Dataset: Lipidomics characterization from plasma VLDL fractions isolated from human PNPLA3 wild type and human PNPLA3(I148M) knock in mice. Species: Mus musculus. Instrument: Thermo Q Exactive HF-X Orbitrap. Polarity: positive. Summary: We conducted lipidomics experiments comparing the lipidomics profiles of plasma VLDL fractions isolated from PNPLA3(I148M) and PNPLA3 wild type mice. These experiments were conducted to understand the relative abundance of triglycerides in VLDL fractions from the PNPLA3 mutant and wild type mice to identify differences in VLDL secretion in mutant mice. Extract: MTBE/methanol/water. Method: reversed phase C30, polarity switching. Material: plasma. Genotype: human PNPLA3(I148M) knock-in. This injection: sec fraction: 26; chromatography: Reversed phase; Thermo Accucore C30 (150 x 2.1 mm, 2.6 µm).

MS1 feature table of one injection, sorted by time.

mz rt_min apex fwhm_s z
421.3519 19.57 2.1e5 132 -
327.1777 19.57 1.9e5 319 -
221.1012 19.57 1.7e5 81 -
338.2174 19.57 1.6e5 32 -
281.1598 19.57 1.6e5 17 -
293.1723 19.57 1.6e5 22 -
740.5787 19.57 1.6e5 16 -
963.6852 19.59 3.6e5 7 1
237.1338 19.59 2.3e5 234 -
320.2558 19.59 1.5e5 12 -
392.2879 19.59 1.5e5 60 -
1013.7014 19.60 3.1e5 5 1
659.6046 19.60 2.1e5 355 -
746.6602 19.60 1.6e5 4 -
235.6836 19.60 1.5e5 4 -
335.2189 19.60 1.5e5 8 -
871.6790 19.62 3.1e5 13 1
248.1868 19.62 2.2e5 47 -
766.7176 19.62 1.9e5 18 -
367.3362 19.62 1.9e5 9 -
212.1587 19.63 2.4e5 138 -
254.1610 19.63 1.8e5 132 -
213.1710 19.63 1.8e5 157 -
1018.7869 19.66 3.3e5 7 1
311.2558 19.66 1.8e5 237 -
814.7154 19.67 1.7e5 9 -
801.4949 19.67 1.6e5 6 -
986.8901 19.69 2.9e5 156 -
257.1607 19.69 2.2e5 58 -
615.4876 19.69 1.9e5 72 -
735.6376 19.69 1.6e5 9 -
897.6947 19.70 4.6e5 9 1
916.7402 19.70 4.3e5 8 -
283.2243 19.70 2.8e5 279 -
963.7772 19.70 1.6e5 4 -
816.7089 19.72 3.2e5 20 1
437.1934 19.72 2.2e5 101 -
263.1493 19.72 2.0e5 70 -
311.1447 19.72 1.6e5 8 -
257.1359 19.73 1.7e5 26 -
420.3319 19.73 1.7e5 26 -
791.6913 19.75 1.9e5 25 -
265.1324 19.75 1.6e5 11 -
214.0499 19.75 1.5e5 11 -
269.1971 19.78 2.4e5 181 -
248.1241 19.78 2.0e5 203 -
207.1491 19.78 2.0e5 9 -
713.6559 19.78 1.8e5 33 -
243.0194 19.78 1.7e5 15 -
281.1598 19.78 1.7e5 12 -
634.6331 19.78 1.6e5 4 -
989.7929 19.79 8.1e5 6 1
309.2034 19.79 1.9e5 123 -
224.9204 19.79 1.9e5 25 -
689.6424 19.79 1.7e5 22 -
989.7006 19.81 6.7e5 6 1
242.1868 19.81 3.1e5 5 -
269.1605 19.81 2.5e5 168 -
1035.8131 19.81 2.3e5 4 1
339.1775 19.81 2.3e5 368 -
1011.8136 19.81 2.1e5 3 -
939.6843 19.81 2.0e5 4 -
329.1570 19.81 1.9e5 6 -
242.4381 19.81 1.9e5 3 -
267.1568 19.81 1.6e5 26 -
667.6619 19.81 1.5e5 6 -
291.2538 19.81 1.5e5 148 -
453.3982 19.82 1.6e5 25 -
219.0859 19.83 2.0e5 80 -
1018.7864 19.83 2.0e5 5 -
995.7878 19.85 7.9e5 8 1
301.1620 19.85 2.4e5 166 -
245.1361 19.85 1.5e5 14 -
443.1830 19.86 3.3e5 158 -
999.7403 19.86 2.2e5 5 -
313.1167 19.86 2.1e5 307 -
409.1982 19.86 2.1e5 117 -
847.6799 19.86 2.0e5 6 -
510.4036 19.86 1.7e5 55 -
321.2643 19.88 1.6e5 21 -
277.1283 19.89 3.2e5 285 -
939.6846 19.89 2.5e5 6 -
874.6972 19.89 2.4e5 7 -
221.1012 19.91 1.9e5 12 -
898.6986 19.91 1.8e5 7 -
814.7145 19.91 1.8e5 10 -
817.7133 19.91 1.7e5 6 -
407.3354 19.91 1.5e5 6 -
925.7164 19.92 3.9e5 13 -
354.3367 19.92 2.4e5 324 -
686.4396 19.92 2.3e5 101 -
331.2091 19.92 2.2e5 191 -
432.2806 19.92 1.8e5 96 -
214.1801 19.92 1.8e5 43 -
309.1305 19.92 1.7e5 176 -
947.7116 19.94 2.7e5 4 1
685.5545 19.94 2.6e5 5 -
663.5728 19.94 2.3e5 6 -
688.5211 19.94 1.5e5 8 -
751.6332 19.95 2.3e5 25 -
